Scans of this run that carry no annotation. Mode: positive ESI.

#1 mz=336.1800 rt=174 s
- top (50-100%): 86.0574 120.0478
- high (20-50%): 70.0226 110.0369 143.0881 167.0547 201.1000
- mid (5-20%): 84.0413 156.0746 212.0818

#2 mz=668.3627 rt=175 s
- top (50-100%): 212.0814 229.1348
- high (20-50%): 427.2481 440.2435
- mid (5-20%): 120.0475 129.0706 183.1251 184.0837 201.1009 230.1374

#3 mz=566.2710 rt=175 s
- top (50-100%): 156.0489 159.0644
- high (20-50%): 110.0367 566.2703
- mid (5-20%): 120.0480 157.0518 229.1355 325.1183 326.1952 342.1441

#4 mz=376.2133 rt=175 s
- top (50-100%): 120.0478 229.1346
- high (20-50%): 70.0229
- mid (5-20%): 86.0576 121.0512 183.1245 188.0465 217.1123 230.1377 263.1221

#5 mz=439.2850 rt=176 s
- top (50-100%): 183.1246 211.1224 229.1348
- high (20-50%): 70.0229
- mid (5-20%): 86.0574 116.0369 184.1280 212.1258 230.1378 326.1953

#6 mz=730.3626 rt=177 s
- top (50-100%): 244.1471 730.3617
- high (20-50%): 217.1124
- mid (5-20%): 70.0226 129.0706 147.0838 226.1350 245.1502 340.1212 488.2823

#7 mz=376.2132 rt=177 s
- top (50-100%): 120.0477 229.1345
- high (20-50%): 70.0227
- mid (5-20%): 86.0575 121.0512 183.1247 185.1397 217.1122 230.1380 263.1224

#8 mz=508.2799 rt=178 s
- top (50-100%): 136.0450 217.1126 229.1347 244.1470 337.2118 365.2086
- high (20-50%): 155.0536 183.1249 233.1088 261.1063

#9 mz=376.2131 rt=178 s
- top (50-100%): 120.0475 229.1347
- high (20-50%): 70.0227 86.0572
- mid (5-20%): 129.0703 159.0645 183.1238 185.1407 217.1127 230.1376

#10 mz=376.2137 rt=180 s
- top (50-100%): 120.0478 229.1348
- high (20-50%): 70.0228 136.0451 169.1068
- mid (5-20%): 84.0415 86.0572 110.0362 129.0713 230.1388

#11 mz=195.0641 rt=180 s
- top (50-100%): 138.0358
- high (20-50%): 110.0364 195.0644
- mid (5-20%): 83.0210 123.0106
- low (0-5%): 70.0231 109.0054 135.0598 139.0389 150.9409

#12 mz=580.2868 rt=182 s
- top (50-100%): 120.0476 129.0706 580.2867
- high (20-50%): 86.0572 209.0702 268.1239 433.2131
- mid (5-20%): 181.0728 260.1797 286.1353

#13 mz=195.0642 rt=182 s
- top (50-100%): 138.0358
- high (20-50%): 110.0368 195.0641
- mid (5-20%): 83.0209 109.0035 123.0099
- low (0-5%): 135.0620 139.0389 150.0617 154.0456

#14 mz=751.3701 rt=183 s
- top (50-100%): 261.1068 263.1225 326.1594 489.2303 751.3699
- high (20-50%): 166.0602 169.1077 197.1058 233.1094 360.1821

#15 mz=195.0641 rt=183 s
- top (50-100%): 138.0357
- high (20-50%): 110.0369 195.0639
- mid (5-20%): 83.0209 109.0037 123.0100
- low (0-5%): 70.0227 111.0213 132.9259 150.0616

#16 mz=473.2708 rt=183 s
- top (50-100%): 229.1349
- high (20-50%): 70.0227 217.1125
- mid (5-20%): 86.0576 120.0477 129.0709 183.1248 218.1155 230.1379 245.1097

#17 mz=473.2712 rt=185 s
- top (50-100%): 229.1350
- high (20-50%): 70.0230 120.0476 217.1127
- mid (5-20%): 86.0578 129.0708 183.1246 218.1162 230.1378 245.1102

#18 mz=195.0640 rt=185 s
- top (50-100%): 138.0360
- high (20-50%): 110.0365 195.0644
- mid (5-20%): 83.0202 123.0103 139.0390
- low (0-5%): 109.0059 135.0609 154.0428 161.0559

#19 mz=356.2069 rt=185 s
- top (50-100%): 86.0573 197.1050
- high (20-50%): 84.0052 84.0418 110.0356 120.0482 129.0708 132.0709
- mid (5-20%): 70.0221 354.1228

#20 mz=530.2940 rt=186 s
- top (50-100%): 229.1349
- high (20-50%): 127.0548 155.0534
- mid (5-20%): 70.0227 120.0478 156.0565 230.1378 284.1239 302.1361
- low (0-5%): 183.1242

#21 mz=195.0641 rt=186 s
- top (50-100%): 138.0357
- high (20-50%): 110.0367 195.0643
- mid (5-20%): 83.0206 123.0104
- low (0-5%): 109.0040 135.0620 139.0381 150.0859 193.1447

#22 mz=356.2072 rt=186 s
- top (50-100%): 86.0572 197.1055
- high (20-50%): 84.0051 120.0475 132.0704
- mid (5-20%): 70.0224 84.0405 110.0367 129.0341 129.0708

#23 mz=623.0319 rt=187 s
- top (50-100%): 540.0038 623.0316
- high (20-50%): 393.9628 475.9892 477.9851 558.0164
- mid (5-20%): 263.1223 331.9420 413.9689 455.9811

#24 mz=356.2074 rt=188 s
- top (50-100%): 86.0577
- high (20-50%): 70.0226 84.0054 84.0415 110.0369 120.0464 129.0701 197.1054 354.1232 354.1593

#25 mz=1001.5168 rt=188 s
- top (50-100%): 1001.5147
- high (20-50%): 229.1352 365.2080 530.2939 594.3242
- mid (5-20%): 230.0951 337.2126 595.3274 772.4067 773.4077

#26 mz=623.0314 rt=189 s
- top (50-100%): 540.0042 623.0321
- high (20-50%): 393.9626 455.9812 475.9893 477.9850 558.0157
- mid (5-20%): 331.9419 413.9698 415.9661

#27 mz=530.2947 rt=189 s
- top (50-100%): 155.0535 229.1349
- high (20-50%): 127.0547
- mid (5-20%): 70.0226 120.0477 230.1381 284.1241
- low (0-5%): 156.0567 183.1246 302.1363

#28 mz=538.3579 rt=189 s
- top (50-100%): 211.1223 229.1347
- high (20-50%): 183.1249
- mid (5-20%): 70.0226 120.0476 169.1068 197.1055 215.1178 230.1383 310.1997

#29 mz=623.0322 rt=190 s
- top (50-100%): 540.0032 623.0312
- high (20-50%): 393.9615 455.9824 475.9891 477.9844 558.0149
- mid (5-20%): 331.9421 413.9696 415.9669

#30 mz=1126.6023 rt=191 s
- top (50-100%): 1126.6007
- high (20-50%): 337.2120 365.2089 608.3763
- mid (5-20%): 244.1474 366.2117 372.1455 519.2190 609.3771 673.2993

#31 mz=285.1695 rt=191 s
- top (50-100%): 131.0539 183.0925 197.1091 239.1599
- high (20-50%): 143.0561 145.0718 155.0578 157.0733 169.0753 285.1697

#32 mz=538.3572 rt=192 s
- top (50-100%): 120.0476 129.0703 136.0449 183.1245 211.1227 229.1343
- high (20-50%): 70.0226 86.0576 110.0354 197.1055

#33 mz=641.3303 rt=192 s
- top (50-100%): 120.0477 183.1245
- high (20-50%): 211.1225 286.1608 330.2054
- mid (5-20%): 70.0228 184.1275 217.1123 245.1100 538.2979

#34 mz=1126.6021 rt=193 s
- top (50-100%): 1126.6010
- high (20-50%): 337.2128 365.2088 608.3765
- mid (5-20%): 183.1252 244.1485 286.1617 360.1815 609.3447 609.3740

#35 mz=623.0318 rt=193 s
- top (50-100%): 540.0037 623.0312
- high (20-50%): 393.9626 455.9827 475.9888 477.9860 558.0143
- mid (5-20%): 331.9424 413.9693 415.9654

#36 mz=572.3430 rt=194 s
- top (50-100%): 263.1222 360.1812 473.2707
- high (20-50%): 70.0228 169.1069 197.1055 217.1125 245.1102 376.2133 474.2736

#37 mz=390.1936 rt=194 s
- top (50-100%): 120.0480
- high (20-50%): 231.0936
- mid (5-20%): 84.0051 86.0574 110.0356 121.0515 129.0706 132.0711 186.0677 197.1050

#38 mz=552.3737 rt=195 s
- top (50-100%): 183.1245 211.1225 439.2850
- high (20-50%): 70.0229 86.0575 229.1344 326.1952 342.2278 440.2872
- mid (5-20%): 308.1842

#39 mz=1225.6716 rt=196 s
- top (50-100%): 1225.6703
- high (20-50%): 608.3771
- mid (5-20%): 217.1131 244.1475 337.2120 365.2090 609.3780
- low (0-5%): 399.1956 454.2987 471.2179

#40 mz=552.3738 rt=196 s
- top (50-100%): 183.1246 211.1225 229.1347 326.1949 439.2849
- high (20-50%): 70.0228 86.0573 120.0478 342.2271 440.2890

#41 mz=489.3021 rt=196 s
- top (50-100%): 120.0476 183.1246
- high (20-50%): 70.0225 86.0573 211.1225 217.1125 245.1098 342.2275
- mid (5-20%): 184.1282 245.1678

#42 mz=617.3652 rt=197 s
- top (50-100%): 129.0706 540.0032
- high (20-50%): 120.0481 136.0451 339.1911 393.9630 455.9848 475.9886 477.9847 558.0135

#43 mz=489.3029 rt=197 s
- top (50-100%): 120.0476 183.1245
- high (20-50%): 70.0227 86.0576 211.1223 217.1125 245.1095
- mid (5-20%): 184.1279 245.1674 342.2267

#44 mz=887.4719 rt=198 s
- top (50-100%): 365.2086 480.2774 887.4705
- high (20-50%): 337.2127
- mid (5-20%): 183.1242 261.1074 366.2121 481.2788 627.3499 772.4050

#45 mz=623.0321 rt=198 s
- top (50-100%): 540.0030 623.0322
- high (20-50%): 393.9626 455.9817 475.9885 477.9845 558.0142
- mid (5-20%): 331.9420 413.9687 415.9645

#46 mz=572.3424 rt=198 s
- top (50-100%): 70.0226 120.0476 129.0708 169.1071 197.1060 217.1131 245.1100 473.2705
- high (20-50%): 110.0366 229.1342

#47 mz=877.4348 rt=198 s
- top (50-100%): 244.1472 877.4312
- high (20-50%): 163.0122 217.1126 226.1352 488.2818
- mid (5-20%): 129.0714 211.1227 244.1107 390.1384

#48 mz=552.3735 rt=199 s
- top (50-100%): 229.1350
- high (20-50%): 183.1246 211.1226
- mid (5-20%): 70.0228 86.0577 184.1280 212.1260 230.1382 324.2159 552.3734

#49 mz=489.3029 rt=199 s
- top (50-100%): 120.0478 183.1247
- high (20-50%): 70.0227 86.0578 211.1220 217.1128 245.1100
- mid (5-20%): 184.1279 245.1669 342.2274

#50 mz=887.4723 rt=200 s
- top (50-100%): 365.2090 480.2776 887.4704
- high (20-50%): 337.2123
- mid (5-20%): 183.1254 211.1231 261.1062 366.2114 481.2794 772.4057

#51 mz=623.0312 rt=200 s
- top (50-100%): 540.0036 623.0316
- high (20-50%): 393.9629 455.9815 475.9886 477.9851 558.0150
- mid (5-20%): 331.9425 413.9694 415.9659

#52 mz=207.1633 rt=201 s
- top (50-100%): 122.0511 165.1117
- high (20-50%): 149.0787 207.1635
- mid (5-20%): 123.0578 135.0611 150.0858 164.1032 177.1136 192.1377

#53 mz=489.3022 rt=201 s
- top (50-100%): 120.0479 183.1241
- high (20-50%): 86.0570 147.0142 211.1229 217.1121 245.1099 307.1604 311.1506 329.1621

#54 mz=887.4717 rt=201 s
- top (50-100%): 365.2083 480.2771 887.4705
- high (20-50%): 229.1347 337.2126 552.3724
- mid (5-20%): 183.1248 211.1224 383.2199 481.2798

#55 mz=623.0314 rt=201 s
- top (50-100%): 540.0037 623.0325
- high (20-50%): 393.9621 475.9893 477.9843 558.0156
- mid (5-20%): 331.9421 413.9698 415.9661 455.9823

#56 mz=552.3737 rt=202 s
- top (50-100%): 229.1348
- high (20-50%): 183.1246 211.1225
- mid (5-20%): 70.0229 86.0574 184.1282 212.1257 230.1379 324.2154 552.3732

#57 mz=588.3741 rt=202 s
- top (50-100%): 183.1245 211.1225 217.1126 245.1098
- high (20-50%): 86.0573 120.0477 342.2269 358.2018
- mid (5-20%): 231.1505 246.1131

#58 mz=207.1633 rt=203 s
- top (50-100%): 122.0508 165.1118
- high (20-50%): 135.0611 149.0781 150.0858 207.1636
- mid (5-20%): 94.0275 123.0571 164.1035 177.1128

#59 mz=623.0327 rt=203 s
- top (50-100%): 540.0032 623.0318
- high (20-50%): 229.1348 393.9619 475.9895 477.9838 558.0141
- mid (5-20%): 183.1241 413.9685 455.9817

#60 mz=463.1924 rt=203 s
- top (50-100%): 120.0479 188.0462
- high (20-50%): 70.0229 110.0365 146.0310 159.0631
- mid (5-20%): 86.0577 129.0700 136.0445 144.0502

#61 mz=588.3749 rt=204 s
- top (50-100%): 183.1247 211.1228 217.1126 245.1100
- high (20-50%): 86.0575 120.0476 358.2021
- mid (5-20%): 70.0227 231.1505 246.1136

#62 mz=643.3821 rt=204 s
- top (50-100%): 155.0535 183.1248 211.1227 342.2272
- high (20-50%): 127.0546 284.1240
- mid (5-20%): 184.1279 217.1125 245.1676 343.2308

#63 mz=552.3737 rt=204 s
- top (50-100%): 211.1225 229.1349
- high (20-50%): 183.1245
- mid (5-20%): 70.0228 86.0574 120.0482 212.1255 230.1379 324.2151 552.3734

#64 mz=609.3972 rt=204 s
- top (50-100%): 229.1350
- high (20-50%): 183.1252 268.1486
- mid (5-20%): 70.0223 120.0475 129.0713 143.0880 171.0869 211.1230 230.1384

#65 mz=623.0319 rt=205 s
- top (50-100%): 540.0039 623.0323
- high (20-50%): 229.1349 393.9627 475.9888 477.9838 558.0153
- mid (5-20%): 413.9698 415.9661 455.9821

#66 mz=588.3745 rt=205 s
- top (50-100%): 183.1246 211.1225 217.1125 245.1098
- high (20-50%): 70.0226 86.0574 120.0477 358.2018
- mid (5-20%): 246.1133 263.1225

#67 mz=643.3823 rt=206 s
- top (50-100%): 155.0534 183.1244 211.1224 342.2272
- high (20-50%): 127.0546 284.1237
- mid (5-20%): 70.0229 120.0475 245.1679 343.2301

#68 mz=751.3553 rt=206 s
- top (50-100%): 751.3547
- mid (5-20%): 86.0571 120.0483 129.0708 136.0451 183.1248 211.1221 229.1357 326.1941 749.3694

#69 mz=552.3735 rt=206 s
- top (50-100%): 183.1249 229.1348
- high (20-50%): 70.0227 86.0574 110.0366 120.0475 150.0629 211.1233
- mid (5-20%): 129.0708 230.1373

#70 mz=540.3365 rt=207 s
- top (50-100%): 86.0574
- high (20-50%): 245.1677
- mid (5-20%): 87.0608 132.0699 155.0530 183.0526 199.1569 268.1500 296.1454 381.2382

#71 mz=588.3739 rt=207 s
- top (50-100%): 183.1250 211.1221 245.1104 263.1221
- high (20-50%): 70.0231 86.0577 120.0479 217.1125 229.1347 358.2017

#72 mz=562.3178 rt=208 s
- top (50-100%): 449.2313 562.3193
- high (20-50%): 336.1418 450.2355
- mid (5-20%): 110.0364 120.0477 129.0707 318.1342 337.1424 403.2246

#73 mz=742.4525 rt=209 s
- top (50-100%): 155.0535 183.1245 211.1227 441.3008
- high (20-50%): 231.1511 324.2158 399.1946 512.2837 625.3706 742.4525

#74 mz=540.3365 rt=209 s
- top (50-100%): 86.0575
- high (20-50%): 245.1676
- mid (5-20%): 110.0363 120.0486 129.0707 155.0544 199.1577 229.1351 268.1495 296.1467

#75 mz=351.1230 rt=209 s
- top (50-100%): 147.0150
- high (20-50%): 119.0158
- mid (5-20%): 148.0189
- low (0-5%): 91.0163 110.0365 120.0196 120.0480 159.0634 188.0454 248.1211

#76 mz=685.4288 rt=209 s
- top (50-100%): 183.1245 211.1226 245.1101 441.3007
- high (20-50%): 217.1127 231.1502 324.2154 342.1704 685.4299
- mid (5-20%): 455.2595

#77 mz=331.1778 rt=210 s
- top (50-100%): 147.0146 331.1782
- high (20-50%): 137.0292 145.0722 161.0323
- mid (5-20%): 91.0162 105.0338 131.0539 213.0697 295.1544

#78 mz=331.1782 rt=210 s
- top (50-100%): 147.0148 331.1790
- high (20-50%): 137.0290 161.0325
- mid (5-20%): 123.0115 131.0540 138.0974 145.0724 213.0681 295.1548

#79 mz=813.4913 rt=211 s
- top (50-100%): 183.1249 211.1224 345.1821 441.3010 813.4879
- high (20-50%): 217.1125 226.0987 324.2155 583.3245 696.4056

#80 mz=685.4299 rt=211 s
- top (50-100%): 183.1249 211.1220 245.1108
- high (20-50%): 217.1126 229.1343 231.1499 324.2150 342.1689 360.1809 441.3000

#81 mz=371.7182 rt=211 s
- top (50-100%): 86.0573 155.0533 183.1245 284.1237
- high (20-50%): 70.0228 120.0473 127.0543 217.1120 223.1231
- mid (5-20%): 118.0530

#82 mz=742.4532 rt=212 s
- top (50-100%): 155.0535 183.1246 211.1226 441.3012
- high (20-50%): 231.1508 284.1246 302.1363 324.2164 399.1950 742.4520

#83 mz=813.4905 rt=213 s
- top (50-100%): 183.1249 211.1222 329.1631 441.3013 491.2817
- high (20-50%): 86.0579 217.1111 229.1362 360.1814 631.3465

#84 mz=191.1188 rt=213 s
- top (50-100%): 138.0356
- high (20-50%): 110.0367 115.0208 123.0110 145.0442
- mid (5-20%): 91.0162 117.0357 146.0503 147.0385 151.0589

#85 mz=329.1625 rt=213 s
- top (50-100%): 329.1623
- high (20-50%): 123.0117 137.0292 147.0148 161.0324 293.1389
- mid (5-20%): 131.0542 213.0694 249.1089 267.1211

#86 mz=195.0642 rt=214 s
- top (50-100%): 138.0358
- high (20-50%): 110.0363 195.0643
- mid (5-20%): 83.0205 123.0097 151.0587
- low (0-5%): 69.0009 109.0042 139.0390 166.0825

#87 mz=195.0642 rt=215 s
- top (50-100%): 138.0358
- high (20-50%): 110.0365 195.0639
- mid (5-20%): 83.0203 123.0102
- low (0-5%): 109.0050 137.0387 139.0391 154.0441 166.0835

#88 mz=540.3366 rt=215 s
- top (50-100%): 86.0574
- high (20-50%): 207.0900 245.1666
- mid (5-20%): 120.0472 155.0537 183.1234 199.1575 211.1216 226.0972 296.1466

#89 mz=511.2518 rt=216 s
- top (50-100%): 227.0976 255.0953
- mid (5-20%): 86.0576 120.0473 129.0704 130.0331 228.0995 229.1359 256.0980 283.0916

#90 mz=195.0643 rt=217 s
- top (50-100%): 138.0359
- high (20-50%): 110.0368 195.0647
- mid (5-20%): 83.0208 123.0104 151.0575
- low (0-5%): 109.0047 125.0386 139.0385 154.0443

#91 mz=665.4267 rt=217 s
- top (50-100%): 86.0575 183.1240 211.1218 229.1351 338.1955 451.2842
- high (20-50%): 129.0701 310.1990 342.2264 423.2883

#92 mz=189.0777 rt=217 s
- top (50-100%): 145.0468 146.0546
- high (20-50%): 95.0116 147.0612 189.0772
- mid (5-20%): 107.0248 118.0316 131.0302 132.0363 161.0797

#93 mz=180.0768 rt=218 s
- top (50-100%): 147.0385
- high (20-50%): 133.0207 162.0635
- mid (5-20%): 98.9379 109.0160 118.0329 119.0388 134.0299 146.0310 180.0772

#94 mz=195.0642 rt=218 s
- top (50-100%): 138.0358
- high (20-50%): 110.0367 195.0641
- mid (5-20%): 83.0210 123.0102 125.0383
- low (0-5%): 109.0051 110.0131 139.0393 151.0580

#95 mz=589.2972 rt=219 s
- top (50-100%): 589.2963
- mid (5-20%): 86.0576 120.0476 129.0712 195.0639 217.1127 245.1101 287.0932
- low (0-5%): 183.1241 229.1322

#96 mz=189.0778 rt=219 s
- top (50-100%): 145.0468 146.0546
- high (20-50%): 147.0617 189.0779
- mid (5-20%): 95.0119 115.0194 118.0319 131.0301 147.0374 159.0629

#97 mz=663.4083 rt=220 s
- top (50-100%): 229.1344
- high (20-50%): 183.1246 322.1635
- mid (5-20%): 70.0227 211.1229 230.1373 239.1193 323.1664
- low (0-5%): 129.0712 439.2846

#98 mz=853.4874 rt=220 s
- top (50-100%): 183.1250 385.1782 413.1744
- high (20-50%): 211.1233 266.0979 414.1782 441.3007 510.2296 595.3232 623.3182

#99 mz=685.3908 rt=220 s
- top (50-100%): 685.3905
- high (20-50%): 572.3040
- mid (5-20%): 120.0471 573.3081
- low (0-5%): 86.0574 110.0351 129.0715 183.1253 429.2385 475.2484

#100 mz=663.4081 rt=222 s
- top (50-100%): 229.1345
- high (20-50%): 183.1245 322.1628
- mid (5-20%): 70.0225 86.0574 120.0474 129.0712 211.1230 230.1377 239.1195

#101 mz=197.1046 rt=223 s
- top (50-100%): 138.0356
- high (20-50%): 110.0369 123.0101 195.0637
- mid (5-20%): 83.0205 98.9388 125.0388 139.0389 154.0445
- low (0-5%): 109.0044

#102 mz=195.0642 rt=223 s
- top (50-100%): 138.0359
- high (20-50%): 110.0364 195.0638
- mid (5-20%): 83.0209 123.0102 125.0389
- low (0-5%): 69.0027 109.0046 139.0388 154.0440

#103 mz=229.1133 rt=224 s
- top (50-100%): 105.0342 125.0385
- high (20-50%): 110.0136
- mid (5-20%): 79.0138 91.0178 103.0182 174.0623 175.0633 182.0711 229.1149

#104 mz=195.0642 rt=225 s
- top (50-100%): 138.0358
- high (20-50%): 110.0367 195.0646
- mid (5-20%): 83.0209 109.0038 123.0099
- low (0-5%): 69.0022 125.0382 139.0385 154.0444

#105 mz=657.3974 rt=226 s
- top (50-100%): 183.1253 211.1232 228.1518 283.1509
- high (20-50%): 70.0224 110.0357 120.0484 217.1115 229.1368 245.1112

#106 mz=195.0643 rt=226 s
- top (50-100%): 138.0359
- high (20-50%): 110.0369 195.0640
- mid (5-20%): 83.0205 123.0102
- low (0-5%): 69.0025 109.0051 111.0198 125.0383 139.0385

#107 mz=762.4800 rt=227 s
- top (50-100%): 183.1243 229.1334
- high (20-50%): 70.0226 86.0573 120.0486 129.0707 159.0629 163.0112 211.1224 421.2360

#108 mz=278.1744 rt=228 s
- top (50-100%): 105.0344 117.0364 191.0619 205.0788 218.0880 233.1131
- high (20-50%): 91.0162 155.0575 179.0600 204.0705

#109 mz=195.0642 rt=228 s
- top (50-100%): 138.0357
- high (20-50%): 110.0366 195.0646
- mid (5-20%): 83.0208 123.0107
- low (0-5%): 69.0020 98.0229 109.0050 125.0383 139.0385

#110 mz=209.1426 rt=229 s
- top (50-100%): 123.0226 124.0293 167.0909
- high (20-50%): 125.0387 209.1422
- mid (5-20%): 70.0233 98.0238 138.0963 154.0444 166.0855

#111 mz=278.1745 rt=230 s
- top (50-100%): 91.0161 105.0342 117.0363 191.0618 205.0784 218.0879 233.1127
- high (20-50%): 155.0575 179.0603 203.0634

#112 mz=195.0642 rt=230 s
- top (50-100%): 138.0358
- high (20-50%): 110.0362 195.0642
- mid (5-20%): 83.0209 123.0104
- low (0-5%): 69.0023 109.0049 111.0201 139.0383 154.0460

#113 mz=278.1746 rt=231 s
- top (50-100%): 105.0344 117.0364 191.0619 205.0787 218.0879 233.1128
- high (20-50%): 91.0161 155.0574 179.0598 203.0631

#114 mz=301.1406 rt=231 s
- top (50-100%): 153.0740
- mid (5-20%): 103.0193 105.0354 120.0474 137.0400 138.0480 151.0582 229.1498 257.1466 301.1385

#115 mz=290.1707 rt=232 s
- top (50-100%): 248.1206
- high (20-50%): 290.1698
- mid (5-20%): 95.0487 133.0714 164.0528 204.0537 205.0625 247.1134 249.1242 262.1752

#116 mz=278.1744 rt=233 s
- top (50-100%): 105.0342 117.0366 191.0618 218.0878 233.1125
- high (20-50%): 91.0158 155.0573 179.0601 203.0631 205.0785

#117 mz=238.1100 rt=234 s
- top (50-100%): 98.9386
- high (20-50%): 116.9521 130.0331
- mid (5-20%): 109.0408 121.0690 134.9651 152.9799 192.0793 194.9942 238.1112

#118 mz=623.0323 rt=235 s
- top (50-100%): 540.0031 623.0316
- high (20-50%): 393.9621 455.9814 475.9887 477.9847 558.0146
- mid (5-20%): 331.9409 413.9694 415.9653

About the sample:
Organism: Paenibacillus
Mass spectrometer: impact HD
Preparation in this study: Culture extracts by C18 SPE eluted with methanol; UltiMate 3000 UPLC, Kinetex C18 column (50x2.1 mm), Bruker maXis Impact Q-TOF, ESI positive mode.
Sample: medium: Nutrient Broth; treatment: coffee extract; material: bacterial culture extract; time: 96 h
Title: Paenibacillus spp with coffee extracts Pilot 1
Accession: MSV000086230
